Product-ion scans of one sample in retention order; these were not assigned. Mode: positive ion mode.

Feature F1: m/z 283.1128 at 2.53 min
#mz	Relative intensity %
124.9426	4
137.0923	23
166.0560	31
175.1534	28
183.2291	36
221.0784	21
221.1257	31
236.0095	37
237.1163	47
239.1471	35
265.1458	67
265.9718	31
266.0821	46
268.0703	26
268.1712	29
277.0823	46
281.1423	50
283.1087	100

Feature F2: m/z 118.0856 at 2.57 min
#mz	Relative intensity %
84.1454	25
118.0854	100

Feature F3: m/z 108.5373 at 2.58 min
#mz	Relative intensity %
87.0043	100
89.9648	49
95.0134	61
98.9916	12

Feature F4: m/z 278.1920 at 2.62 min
#mz	Relative intensity %
91.0523	83
109.0676	65
118.0758	82
119.0867	89
123.0787	62
153.0911	100
165.1275	71
191.0938	77
192.0954	67
193.1023	61
203.0929	77
204.0402	85
204.0970	61
205.0865	94
205.1150	82
210.1102	99
243.1267	64
266.0756	97

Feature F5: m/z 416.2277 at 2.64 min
#mz	Relative intensity %
133.0892	75
145.0507	69
149.0353	73
162.0737	57
171.0628	93
175.1218	74
202.1053	100
216.1236	71
255.1648	57
270.1182	57
296.8638	49
339.0509	47
361.2744	49
371.2226	83
375.2089	77
382.2964	71
391.9375	55
416.2291	83

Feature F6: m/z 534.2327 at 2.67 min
#mz	Relative intensity %
137.0593	100
193.1023	31
195.0936	28
240.0733	25
271.0943	63
272.1127	31
285.1091	73
315.1438	26
330.8795	27
355.1268	26
389.0855	24
400.9977	32
449.7762	27
473.0768	25
481.1706	27
481.2665	26
484.0922	26
499.1555	28

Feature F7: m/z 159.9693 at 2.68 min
#mz	Relative intensity %
113.9712	22
125.9869	42
141.0942	49
141.9645	47
148.9795	71
149.9857	100

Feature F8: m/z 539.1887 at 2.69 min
#mz	Relative intensity %
115.9555	44
120.0279	45
133.9657	35
139.0473	47
163.0724	60
168.9348	43
175.0376	46
256.9525	43
296.1620	42
343.0921	59
347.1330	52
350.1060	41
361.1610	40
479.0840	40
519.0036	40
527.0002	39
527.5070	43
539.1882	100

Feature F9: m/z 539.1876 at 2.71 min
#mz	Relative intensity %
80.9469	19
137.0596	16
193.0993	18
199.0757	17
223.0957	15
293.1011	19
305.0851	17
332.0916	20
364.2083	18
375.1354	25
385.0841	22
457.1287	17
507.5056	15
507.9939	20
515.0165	15
526.9971	15
528.6303	18
539.1883	100

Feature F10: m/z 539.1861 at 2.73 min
#mz	Relative intensity %
138.0598	28
175.0375	27
198.9973	25
229.0405	45
258.0848	31
273.1223	37
281.1305	28
286.1120	27
309.1332	25
337.0988	29
355.0479	31
406.8304	26
495.1854	30
506.1899	24
516.5200	30
523.2599	24
525.9463	25
539.1841	100

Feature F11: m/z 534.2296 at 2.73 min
#mz	Relative intensity %
137.0600	100
138.0621	23
197.0861	28
210.0668	38
231.0304	30
265.0905	35
271.0966	57
285.1150	26
286.1087	26
289.0888	34
294.9213	25
297.1054	26
323.0969	25
369.2448	29
415.0470	23
437.2004	23
464.1771	24
515.1339	25

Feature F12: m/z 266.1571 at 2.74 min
#mz	Relative intensity %
99.0508	46
111.0466	44
114.9494	27
129.0893	25
139.0754	32
165.0711	36
175.0980	32
177.0870	39
203.1409	30
207.1011	28
209.1114	26
213.1073	37
231.0546	46
231.1231	100
247.0471	49
249.1522	49
249.8546	24
251.1414	40

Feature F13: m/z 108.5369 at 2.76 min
#mz	Relative intensity %
77.1926	13
96.0119	24
97.4666	8
98.0140	25
98.5125	100

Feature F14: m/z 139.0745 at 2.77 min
#mz	Relative intensity %
84.9608	38
96.0236	41
98.9520	34
102.9692	100
116.9701	36
120.9771	27

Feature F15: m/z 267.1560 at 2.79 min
#mz	Relative intensity %
76.0252	13
147.0760	10
158.0672	9
169.1002	11
180.2117	9
186.0681	11
187.0773	17
189.0915	9
205.0843	19
219.0936	18
231.1000	12
231.1333	9
235.0880	12
240.0824	12
249.1115	100
250.1159	18
250.1690	14
267.1555	15

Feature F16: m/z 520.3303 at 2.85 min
#mz	Relative intensity %
131.0687	23
133.0848	27
181.0453	25
191.0470	28
200.0588	20
219.0995	19
220.0627	35
226.0450	23
238.0753	20
307.0607	19
307.1091	48
308.1136	28
498.3225	20
503.1445	24
503.3058	40
504.3112	31
516.5156	21
520.3259	100

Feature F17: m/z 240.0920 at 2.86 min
#mz	Relative intensity %
75.1007	33
99.0447	33
163.0698	40
182.1194	22
203.1466	29
223.1344	34
228.8391	17
240.0926	100

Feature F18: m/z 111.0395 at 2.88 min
#mz	Relative intensity %
88.0220	73
100.0347	100

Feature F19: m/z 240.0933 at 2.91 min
#mz	Relative intensity %
121.0844	64
146.1013	42
159.0737	78
163.0242	34
166.0791	100
177.0899	47
193.1052	95
195.0798	63
223.1168	63

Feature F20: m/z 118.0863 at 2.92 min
#mz	Relative intensity %
92.0776	17
118.0868	100

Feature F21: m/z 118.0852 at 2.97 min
#mz	Relative intensity %
99.0410	16
118.0858	100

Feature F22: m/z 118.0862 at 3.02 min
#mz	Relative intensity %
100.9534	29
118.0858	100

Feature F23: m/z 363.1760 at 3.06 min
#mz	Relative intensity %
109.0676	32
121.0655	43
133.0470	28
133.0654	27
137.0619	100
138.0623	29
151.0711	27
153.0124	25
177.0739	34
179.0714	30
186.0465	46
195.0881	26
203.1099	26
327.1538	73
342.1915	30
344.1285	32
345.1101	27
347.9596	27

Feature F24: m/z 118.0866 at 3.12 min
#mz	Relative intensity %
99.0390	32
118.0878	100

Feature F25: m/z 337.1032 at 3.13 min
#mz	Relative intensity %
89.0602	52
111.1137	38
115.1137	52
119.0867	43
135.0794	34
168.0833	45
235.0942	57
251.0219	44
257.2394	37
276.0773	58
289.0654	49
335.2292	46
337.1038	100

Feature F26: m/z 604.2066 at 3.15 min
#mz	Relative intensity %
158.1374	21
163.0775	18
183.1028	23
185.0403	22
197.0758	22
198.0927	25
204.0772	22
265.1103	21
266.1049	18
316.0857	17
380.0688	21
441.1456	49
445.6711	17
531.1753	18
552.0858	22
598.2451	18
601.2099	21
604.2083	100

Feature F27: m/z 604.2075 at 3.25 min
#mz	Relative intensity %
118.8656	60
201.1203	82
225.1046	100
248.0639	62
263.1233	69
301.9927	69
322.0867	61
355.1231	75
360.1494	71
365.0058	76
433.1823	81
440.1694	65
476.2124	61
486.9833	65
508.3216	67
561.0101	62
565.1235	88
602.2923	67

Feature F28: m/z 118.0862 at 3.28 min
#mz	Relative intensity %
99.0431	12
118.0861	100

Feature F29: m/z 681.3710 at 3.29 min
#mz	Relative intensity %
181.0540	38
200.0702	33
264.1725	43
287.1254	42
304.8704	51
307.1446	41
322.0761	35
341.0966	34
342.0960	38
424.8898	35
441.0125	35
448.1632	38
473.0424	33
496.5805	33
533.7304	51
549.6365	58
588.0974	40
681.3768	100

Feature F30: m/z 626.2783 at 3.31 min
#mz	Relative intensity %
116.0734	45
148.0541	41
235.1217	39
279.1356	67
292.2241	48
297.1495	100
315.1582	55
343.1005	35
357.1828	32
361.0101	32
379.9758	35
399.9954	34
412.1852	49
477.1977	37
477.2282	37
478.2015	36
529.6599	36
623.0324	37

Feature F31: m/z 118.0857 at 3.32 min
#mz	Relative intensity %
113.9628	15
118.0855	100

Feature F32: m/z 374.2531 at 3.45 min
#mz	Relative intensity %
91.0543	28
107.0838	25
111.0824	31
134.0349	27
145.0485	28
167.1390	41
195.1438	30
239.0397	26
247.1319	25
256.1104	25
286.9875	25
305.1378	32
313.0784	28
335.2915	32
337.1979	29
346.1859	28
358.2132	61
374.2545	100

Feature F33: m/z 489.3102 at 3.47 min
#mz	Relative intensity %
85.0652	36
89.0621	34
107.0508	35
133.0861	100
198.1096	37
199.1153	47
212.1438	34
217.0477	34
221.1347	82
237.1379	53
296.1007	47
359.6668	33
371.2190	37
447.2421	36
472.2889	58
473.2889	38
475.1417	34
480.8069	45

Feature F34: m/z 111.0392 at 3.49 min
#mz	Relative intensity %
74.9148	34
74.9716	43
88.0239	62
96.0101	100
97.0279	67
99.0126	57
100.0287	69
100.0824	33
108.8622	14

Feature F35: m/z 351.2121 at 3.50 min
#mz	Relative intensity %
83.0186	27
90.9745	35
117.0907	37
140.0689	27
151.0925	41
167.0412	27
177.0396	27
227.0834	26
236.1500	49
258.1617	30
276.1930	27
309.0392	34
310.1235	27
334.3017	31
337.2179	32
342.1915	36
349.1546	32
351.2133	100

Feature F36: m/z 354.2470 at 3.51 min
#mz	Relative intensity %
87.0478	19
103.0749	42
129.0917	15
147.1015	37
155.1072	16
173.1257	19
185.0717	15
191.1351	24
209.0196	22
217.1472	18
235.1552	17
277.1387	19
296.1417	16
309.0462	25
314.0568	18
319.1680	16
337.2282	23
354.2475	100

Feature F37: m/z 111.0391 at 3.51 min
#mz	Relative intensity %
87.0030	89
99.0252	45
100.0367	100

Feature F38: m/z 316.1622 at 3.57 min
#mz	Relative intensity %
105.0304	50
107.0467	100
109.0676	56
148.9310	53
149.0560	54
187.1109	62
197.0505	39
211.0715	64
225.0867	94
229.0859	72
268.1712	42
272.1444	39
277.1420	49
279.1400	55
283.1539	50
297.2168	64
301.1607	44
301.2746	45

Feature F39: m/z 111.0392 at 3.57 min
#mz	Relative intensity %
74.9768	77
99.0134	100
111.0404	85

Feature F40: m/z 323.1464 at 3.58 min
#mz	Relative intensity %
159.0887	36
172.8538	35
183.1351	26
215.0228	36
252.0941	21
271.0110	17
271.0371	18
277.1420	25
297.1449	15
304.1453	23
305.0856	30
305.1446	28
306.1316	16
306.2047	22
307.2770	33
309.2490	22
321.1706	23
323.1459	100

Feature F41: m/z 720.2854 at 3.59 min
#mz	Relative intensity %
151.0735	34
155.0676	32
177.0899	37
181.0491	100
182.0552	36
278.9021	31
301.1436	41
311.0204	51
325.0917	62
326.1093	33
331.1530	53
332.1573	34
343.1026	73
343.1463	38
345.1841	32
428.2482	31
458.1883	31
674.7330	33

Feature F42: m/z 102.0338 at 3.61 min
#mz	Relative intensity %
88.0221	76
99.5343	100

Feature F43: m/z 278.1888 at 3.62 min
#mz	Relative intensity %
135.1164	19
142.0735	33
146.1038	15
149.0281	100
200.9231	48
220.9485	24
233.1264	28
234.1261	32
243.1448	40
245.0705	34
245.1514	61
260.1620	42
260.9385	23

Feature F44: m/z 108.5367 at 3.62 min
#mz	Relative intensity %
87.0049	56
96.0101	40
98.5130	100
103.2957	19
106.5208	48

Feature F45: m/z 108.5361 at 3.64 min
#mz	Relative intensity %
90.9461	38
98.5110	100
98.5787	13

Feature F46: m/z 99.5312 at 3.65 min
#mz	Relative intensity %
88.0224	27
88.0912	14
97.0276	100

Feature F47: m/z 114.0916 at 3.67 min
#mz	Relative intensity %
114.0668	43
114.0921	100

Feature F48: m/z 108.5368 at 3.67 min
#mz	Relative intensity %
88.0203	38
95.7299	54
98.5124	100
99.5126	41
99.5304	40

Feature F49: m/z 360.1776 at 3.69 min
#mz	Relative intensity %
94.0548	33
123.1118	32
151.0931	33
163.0750	100
163.1019	32
165.1225	31
173.0839	29
181.0502	41
211.1375	33
212.0020	35
263.2299	29
267.0917	29
286.9840	40
313.1487	36
314.2578	32
319.1078	31
325.2628	37
342.1476	31

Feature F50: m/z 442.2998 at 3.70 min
#mz	Relative intensity %
103.0821	25
147.0980	48
161.1161	26
163.0724	28
177.1084	30
179.0395	22
179.0768	20
224.1126	28
230.0708	26
273.1620	22
275.0511	23
286.0552	24
288.1570	22
292.9926	22
398.2241	21
425.2738	22
426.2881	30
442.2982	100

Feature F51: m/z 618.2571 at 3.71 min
#mz	Relative intensity %
177.8949	60
209.0829	53
226.9696	48
284.2157	52
289.9415	67
319.2106	49
335.2039	44
431.9008	70
580.7398	53
587.2202	45
593.1943	81
598.7996	83
600.1575	66
612.8654	71
613.3687	55
615.2311	78
616.3590	59
618.2544	100

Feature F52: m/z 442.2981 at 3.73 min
#mz	Relative intensity %
103.0717	32
107.0899	38
119.0890	59
122.1455	28
131.1075	38
144.8307	32
162.0056	30
177.1111	46
179.0502	28
273.1194	29
339.1134	47
352.9054	30
373.0215	41
411.1931	31
423.3547	32
427.1590	31
439.8362	30
442.3011	100

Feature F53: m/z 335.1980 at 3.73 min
#mz	Relative intensity %
114.1050	36
116.0164	29
117.0177	22
144.9216	25
150.0638	28
162.0219	100
204.9358	28
214.1086	19
250.9372	23
271.0634	28
300.2130	24
301.2506	20
306.9671	21
317.0515	25
318.1807	26
319.1788	19
333.1654	24
333.2453	30

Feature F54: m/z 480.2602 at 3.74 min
#mz	Relative intensity %
89.0622	32
107.0466	76
151.0394	32
167.0740	100
183.1378	32
187.1111	35
205.0793	31
235.0914	33
265.1074	68
281.1443	33
283.1662	61
297.8102	32
330.1149	37
335.1714	33
366.1122	32
401.1622	37
442.1573	32
473.3107	38

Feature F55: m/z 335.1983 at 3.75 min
#mz	Relative intensity %
107.0817	37
116.0171	67
144.0137	38
147.0063	26
149.0573	38
162.0223	100
171.1124	47
182.9953	29
188.1158	44
214.9122	46
250.9435	41
269.1458	44
318.1792	92
319.1860	23
319.2819	16
335.2026	78

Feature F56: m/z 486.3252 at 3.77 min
#mz	Relative intensity %
117.0897	12
129.0895	12
133.0884	12
147.0995	13
147.1316	13
173.1158	17
189.1615	11
191.1434	12
216.1028	11
255.1174	11
265.1653	11
295.0481	12
393.2257	11
412.2660	11
422.1897	11
429.9243	12
469.3039	19
486.3290	100

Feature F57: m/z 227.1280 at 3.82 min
#mz	Relative intensity %
83.0513	100
107.0529	76
107.0876	78
127.0760	65
163.1215	71
169.1211	32
181.0883	85
181.1200	74
185.9870	51
191.1021	57
210.0441	69

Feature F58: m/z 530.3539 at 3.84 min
#mz	Relative intensity %
85.0633	11
87.0438	14
89.0603	15
103.0753	12
130.0926	12
133.0861	11
147.1003	11
173.1160	12
187.1083	12
226.9577	13
235.1645	15
307.8593	11
316.9381	11
399.0140	10
451.1224	13
489.1091	12
510.2733	12
530.3508	100

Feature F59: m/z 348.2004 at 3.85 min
#mz	Relative intensity %
131.1120	85
146.0533	85
151.1029	62
172.9976	64
175.1114	71
189.1259	76
193.1660	69
212.1728	74
227.1464	64
237.1593	62
306.9217	61
311.2122	72
314.1168	72
319.1894	100
331.2161	81
333.2016	61
333.3069	57
335.1021	89

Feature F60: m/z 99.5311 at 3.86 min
#mz	Relative intensity %
79.0163	100
79.5243	43
81.5203	33
88.0240	43
97.0100	47
97.1902	20
99.5343	63

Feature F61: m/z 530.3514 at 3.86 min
#mz	Relative intensity %
89.0565	35
114.0944	34
149.0912	29
222.1469	24
253.1146	29
259.9280	30
324.2310	36
340.2051	26
345.0586	29
357.1491	29
442.0986	26
461.1248	27
478.5146	28
486.1767	27
486.8695	29
498.6603	29
528.3391	26
530.3488	100

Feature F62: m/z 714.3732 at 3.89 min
#mz	Relative intensity %
157.0817	28
184.0712	88
185.0744	38
247.0756	30
295.1266	45
343.8779	32
357.1003	43
449.2076	45
455.2061	34
476.1606	34
509.1693	30
512.2691	27
586.9941	30
605.2087	30
670.8814	33
671.0720	29
712.2277	30
714.3757	100

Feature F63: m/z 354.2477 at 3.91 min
#mz	Relative intensity %
103.0781	61
104.0791	23
107.0837	24
133.0952	26
147.1002	58
165.0942	28
165.1121	31
167.0643	22
175.1350	23
185.0770	22
191.1287	23
293.2614	31
297.1893	25
302.9123	22
319.1501	23
319.1963	21
323.1186	26
354.2486	100

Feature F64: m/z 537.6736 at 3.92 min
#mz	Relative intensity %
133.0865	100
177.1242	53
227.0534	47
232.1348	67
267.0623	49
274.1715	70
296.1964	69
302.8708	48
314.8745	68
315.2062	62
351.1856	50
355.1755	48
399.1171	55
423.2521	43
465.0517	43
532.0139	58
534.3228	83
535.2997	78

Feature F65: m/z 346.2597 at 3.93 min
#mz	Relative intensity %
105.0609	47
127.0759	53
127.1095	41
131.0847	38
133.0998	39
184.0751	41
193.1548	38
211.2124	58
215.1773	37
219.1084	44
233.1233	36
239.1225	45
253.1114	37
275.1929	78
286.0686	37
311.2204	100
312.2380	38
321.1015	46

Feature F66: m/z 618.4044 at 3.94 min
#mz	Relative intensity %
103.0756	39
177.0078	41
177.1189	46
214.1114	42
245.1264	34
263.0685	32
272.0165	33
285.9442	33
293.0504	32
302.1413	37
340.1206	36
347.1998	42
350.9324	33
357.1339	30
403.1383	39
458.7841	35
615.3345	41
618.4028	100

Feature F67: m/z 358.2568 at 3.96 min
#mz	Relative intensity %
95.0852	21
99.0807	21
123.0810	22
131.0825	21
136.1258	28
156.1116	21
163.0732	36
177.0502	21
179.0477	34
179.1411	32
233.1295	22
258.1044	21
269.1717	21
279.0948	22
289.2076	26
334.1276	20
356.2542	26
358.2589	100

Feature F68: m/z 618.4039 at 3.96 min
#mz	Relative intensity %
132.1224	40
173.1127	38
176.1072	62
271.9347	35
305.1308	53
332.8897	41
349.9651	37
371.0889	41
376.1918	85
475.9785	36
476.1477	38
477.0938	36
483.0653	55
483.0959	45
510.1073	35
558.0106	42
584.3289	38
618.4060	100

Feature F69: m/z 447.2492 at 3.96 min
#mz	Relative intensity %
81.0740	63
109.0677	48
151.1078	44
169.1211	58
179.0442	90
183.0948	46
185.0637	68
251.1293	55
268.1877	60
291.1920	46
317.2143	46
378.1956	43
383.0084	47
413.1707	46
428.2114	55
431.2320	48
445.2366	66
447.2430	100

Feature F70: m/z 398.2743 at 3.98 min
#mz	Relative intensity %
99.0451	16
103.0747	59
104.0791	17
109.0677	17
147.1014	16
148.1050	22
160.0380	20
173.1362	20
191.1324	16
203.1072	18
208.0839	15
219.1380	15
267.1535	19
275.0974	21
359.0263	17
376.2188	16
379.7397	16
398.2739	100

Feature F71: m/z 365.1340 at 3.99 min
#mz	Relative intensity %
105.0732	52
143.0681	40
212.1323	40
217.1357	37
228.9567	32
232.0714	50
249.1485	57
265.0974	32
290.1110	39
291.1480	37
307.1865	39
313.1909	32
343.0270	37
344.9109	41
346.2117	30
347.2667	30
363.1709	28
365.1289	100

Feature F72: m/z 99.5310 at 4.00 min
#mz	Relative intensity %
79.0181	90
88.0220	100
97.0296	91

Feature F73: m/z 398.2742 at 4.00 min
#mz	Relative intensity %
103.0768	56
123.0413	30
136.0771	24
137.0621	32
147.1003	32
184.0752	35
191.1324	34
191.1544	25
202.1705	24
203.0704	26
233.0779	28
253.1843	29
323.1617	26
333.1944	33
336.6688	26
337.9649	26
344.2283	23
398.2726	100

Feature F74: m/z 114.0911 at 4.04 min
#mz	Relative intensity %
77.0845	20
99.5303	27
114.0928	100

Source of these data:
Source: Homo sapiens
MS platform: maXis
Sample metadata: material: skin swab, Armpit; treatment: personal products resumed; time: week 9; method: C18 positive ESI, maXis Q-TOF; clinical group: healthy
Study: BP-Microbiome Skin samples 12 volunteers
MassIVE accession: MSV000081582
